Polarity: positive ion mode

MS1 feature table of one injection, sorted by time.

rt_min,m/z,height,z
0.30,145.937,4.2e1,-
0.40,135.951,4.2e1,-
0.52,128.955,5.2e1,-
0.60,102.015,4.2e1,-
0.62,158.963,1.0e2,-
0.62,158.005,6.1e1,-
0.63,143.964,4.4e1,-
0.64,118.946,4.2e1,1
0.66,186.963,3.3e1,-
0.67,112.114,4.5e1,-
0.69,129.141,6.8e1,-
0.71,125.991,1.3e2,-
0.71,214.919,7.6e1,-
0.71,123.045,6.7e1,-
0.71,133.004,6.1e1,-
0.72,151.039,1.6e2,-
0.72,640.878,1.0e2,-
0.72,268.952,9.6e1,-
0.72,201.980,9.5e1,-
0.72,184.965,9.4e1,1
0.72,312.920,9.1e1,-
0.72,426.898,8.8e1,-
0.72,263.937,8.3e1,-
0.72,641.884,8.1e1,-
0.72,183.970,7.6e1,-
0.72,410.922,6.7e1,-
0.72,265.935,6.3e1,-
0.72,105.007,5.9e1,-
0.72,398.907,5.1e1,-
0.72,110.269,4.9e1,-
0.72,242.917,4.7e1,-
0.72,129.033,4.6e1,-
0.72,216.952,4.5e1,-
0.72,239.972,4.4e1,-
0.72,153.957,4.3e1,-
0.72,427.898,4.3e1,-
0.72,415.874,4.1e1,-
0.72,255.941,3.9e1,-
0.72,442.877,3.8e1,-
0.72,226.995,3.3e1,-
